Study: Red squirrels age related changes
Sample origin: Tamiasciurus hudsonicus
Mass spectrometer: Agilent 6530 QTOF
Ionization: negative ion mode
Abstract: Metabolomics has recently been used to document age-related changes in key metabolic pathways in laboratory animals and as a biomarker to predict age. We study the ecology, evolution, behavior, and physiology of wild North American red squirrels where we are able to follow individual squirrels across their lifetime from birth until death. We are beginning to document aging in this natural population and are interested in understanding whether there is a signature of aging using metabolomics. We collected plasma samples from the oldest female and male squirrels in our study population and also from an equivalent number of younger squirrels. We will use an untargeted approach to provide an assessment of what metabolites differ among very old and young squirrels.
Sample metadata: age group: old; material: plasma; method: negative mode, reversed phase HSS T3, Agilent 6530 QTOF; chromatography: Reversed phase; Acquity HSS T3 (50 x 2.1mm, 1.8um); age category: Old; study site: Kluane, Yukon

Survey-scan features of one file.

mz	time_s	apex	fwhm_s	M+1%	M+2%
287.612	1212	2.4e3	39	-	-
566.278	1213	4.9e3	10	38	-
525.272	1213	2.6e3	5	-	-
399.275	1213	2.0e3	4	-	-
277.146	1214	2.9e3	6	-	-
391.284	1214	2.7e3	5	27	-
399.271	1214	1.8e3	6	-	-
311.222	1214	2.5e3	5	-	-
160.842	1214	2.3e3	16	-	-
239.164	1215	2.8e3	5	-	-
481.279	1215	2.5e3	6	34	-
679.366	1215	2.4e3	5	37	18
613.384	1215	2.1e3	4	-	-
215.165	1215	1.9e3	6	-	-
556.253	1215	1.7e3	11	37	-
289.122	1215	1.7e3	17	58	-
269.176	1215	9.8e3	5	16	-
225.186	1215	3.9e3	5	-	-
764.380	1215	3.3e3	5	59	16
116.928	1216	1.0e4	137	-	-
162.839	1216	2.1e3	15	-	-
297.207	1217	5.0e3	5	17	10
551.323	1217	2.7e3	7	42	-
541.293	1217	2.2e3	8	-	-
257.175	1218	3.2e3	5	13	-
471.259	1218	4.9e3	6	26	-
267.196	1218	1.6e3	9	-	-
617.333	1219	3.2e3	4	47	-
466.257	1219	3.1e3	7	24	-
637.360	1220	4.8e3	6	30	-
413.219	1220	4.7e3	7	24	-
497.276	1223	1.1e4	7	-	-
447.261	1223	6.4e3	5	-	-
353.235	1224	2.6e3	3	-	-
448.258	1224	2.0e3	4	-	-
313.238	1224	5.0e3	10	21	-
421.200	1225	8.4e3	4	22	36
485.148	1225	5.5e3	4	35	-
353.233	1225	1.9e3	6	-	-
521.199	1225	2.5e3	5	34	-
468.146	1225	2.5e3	4	39	-
793.435	1225	2.0e3	4	41	28
515.180	1226	1.6e3	5	47	-
481.281	1226	6.2e3	6	33	-
443.183	1226	4.1e3	5	22	37
134.893	1226	3.1e3	7	-	-
271.192	1226	2.3e3	5	-	-
221.154	1227	9.8e3	4	15	-
164.926	1228	1.8e3	9	-	-
102.955	1228	1.8e3	7	-	-
288.620	1230	4.4e3	12	35	-
239.165	1230	3.3e3	5	-	-
269.176	1230	2.5e3	4	22	-
162.839	1230	1.7e3	8	-	-
511.285	1230	3.8e3	5	35	33
521.311	1230	1.9e3	4	32	-
543.295	1230	1.9e3	5	30	-
160.842	1230	1.8e3	8	-	-
144.923	1231	4.0e3	9	-	-
455.182	1231	3.5e3	4	29	40
465.212	1232	9.7e3	4	27	-
612.318	1232	7.4e3	4	41	11
279.198	1232	4.6e3	3	18	-
795.451	1232	3.6e3	4	55	-
533.203	1232	2.0e3	3	-	-
596.287	1232	6.3e3	4	43	14
433.200	1232	4.0e3	5	29	37
317.212	1232	2.1e3	5	25	-
485.263	1232	1.8e3	7	-	-
497.149	1233	2.0e3	5	35	-
311.223	1233	2.9e3	5	25	-
627.374	1234	1.8e3	6	40	-
407.278	1236	2.7e3	5	29	-
651.376	1238	5.9e3	6	42	-
623.380	1238	3.2e3	7	43	-
335.223	1241	2.8e3	5	-	-
499.293	1241	2.3e3	4	-	-
391.284	1242	3.4e3	5	28	-
221.946	1243	2.0e3	26	-	-
509.276	1244	5.1e3	5	31	-
288.619	1244	5.0e3	28	33	-
144.923	1244	3.5e3	12	-	-
510.279	1244	1.8e3	5	-	-
543.166	1245	2.2e3	5	37	-
287.612	1245	2.0e3	29	33	-
160.842	1245	1.7e3	8	-	-
100.934	1246	9.8e3	28	-	-
373.223	1248	1.0e4	5	22	7
609.363	1249	2.9e3	5	43	19
357.263	1250	2.6e3	5	27	-
253.180	1251	3.5e3	5	19	-
625.396	1251	2.2e3	4	-	-
595.385	1252	2.8e3	4	32	-
331.191	1252	2.1e3	5	19	-
365.233	1253	5.6e3	5	22	-
315.254	1253	5.1e3	5	29	-
361.223	1254	3.0e3	6	19	-
285.207	1254	1.7e3	6	-	-
175.023	1254	2.6e3	15	-	-
381.230	1255	3.5e3	5	29	-
493.280	1256	6.8e3	7	35	12
621.364	1256	5.5e3	5	37	15
619.346	1256	1.8e3	5	56	-
445.296	1258	9.4e3	5	32	8
481.274	1258	2.1e3	4	29	-
535.327	1259	2.1e3	4	35	-
301.160	1259	1.6e3	3	-	-
131.945	1260	2.0e3	14	-	-
241.180	1261	2.9e3	4	-	-
505.299	1261	1.8e3	4	31	-
381.230	1262	4.1e3	5	29	21
242.944	1262	1.8e3	27	-	-
301.156	1262	1.7e3	11	26	-
355.213	1263	3.6e3	4	21	-
134.893	1263	3.4e3	30	-	-
365.232	1264	4.0e3	6	-	-
377.235	1265	3.9e3	4	-	-
573.437	1265	3.8e3	4	38	-
397.258	1265	3.5e3	3	-	-
413.255	1266	1.1e4	3	24	-
473.277	1266	5.2e3	4	31	-
379.249	1266	4.4e3	4	29	-
913.476	1266	3.5e3	3	48	-
969.048	1269	5.1e3	5	-	-
968.383	1269	3.7e3	5	-	-
871.743	1269	3.2e3	4	-	-
968.609	1270	9.6e3	5	-	-
968.498	1270	7.0e3	5	138	-
871.642	1270	4.0e3	2	-	-
871.845	1270	3.0e3	4	-	-
872.034	1270	2.3e3	4	-	-
968.716	1270	1.1e4	6	-	-
968.936	1270	7.4e3	5	-	-
871.549	1270	2.4e3	3	-	-
969.269	1271	3.0e3	4	-	-
399.241	1271	2.2e3	6	34	-
381.228	1273	3.3e3	4	26	-
250.145	1274	3.3e3	4	-	-
309.207	1275	4.8e3	4	20	-
397.260	1275	5.3e3	4	20	-
405.265	1276	4.7e3	4	32	-
283.191	1276	2.0e3	6	-	-
379.252	1276	1.9e3	5	-	-
376.222	1276	1.7e3	6	-	-
452.284	1276	2.2e3	4	38	-
621.365	1277	5.4e3	4	37	13
584.357	1277	3.9e3	4	32	-
593.371	1277	1.7e3	5	34	-
351.230	1277	1.8e3	5	-	-
285.207	1278	1.0e4	4	23	-
315.254	1278	8.4e3	4	22	-
343.248	1281	1.7e3	3	29	-
405.264	1284	7.2e3	4	29	-
355.248	1284	1.6e3	5	-	-
529.411	1284	2.7e3	4	32	-
512.300	1285	4.1e3	3	28	-
536.302	1285	1.8e3	3	-	-
593.370	1287	1.1e4	4	38	-
731.460	1287	1.9e3	4	48	-
485.261	1287	7.5e3	15	33	-
267.195	1287	2.0e3	5	-	-
623.381	1288	2.2e3	5	-	-
373.260	1288	2.5e3	3	21	-
311.222	1289	3.5e3	5	27	-
496.305	1289	2.6e3	4	48	-
319.228	1289	2.1e3	5	-	-
265.148	1289	4.8e3	18	-	-
465.319	1290	3.0e3	5	-	-
378.249	1290	1.9e3	4	-	-
595.383	1290	2.2e3	7	40	-
591.353	1290	1.7e3	5	42	-
733.475	1291	5.4e3	4	47	13
579.279	1291	1.7e3	3	32	-
355.247	1291	1.6e3	4	-	-
387.239	1292	3.4e3	4	26	-
469.363	1293	5.6e3	3	29	-
299.223	1293	5.2e3	4	22	-
505.337	1293	1.9e3	3	-	-
375.239	1293	6.3e3	6	-	-
569.148	1293	2.4e3	4	33	-
410.196	1294	4.1e3	8	45	-
461.274	1294	2.7e3	5	-	-
353.233	1294	2.5e3	3	32	-
269.213	1294	1.9e3	5	-	-
415.237	1294	1.7e3	10	-	-
775.389	1294	7.9e3	7	40	14
475.292	1294	2.7e3	4	-	-
753.907	1294	2.5e3	5	-	-
461.277	1294	2.2e3	3	27	-
243.196	1295	2.7e3	4	-	-
425.287	1295	1.7e3	25	-	-
477.321	1296	6.6e3	3	31	-
569.406	1296	5.8e3	3	35	11
363.216	1296	2.4e3	4	20	38
331.204	1296	2.4e3	5	-	-
479.279	1296	1.7e3	3	-	-
467.298	1296	3.7e3	2	42	-
405.263	1297	5.6e3	4	41	48
293.211	1297	3.7e3	5	23	-
483.328	1297	1.7e3	5	-	-
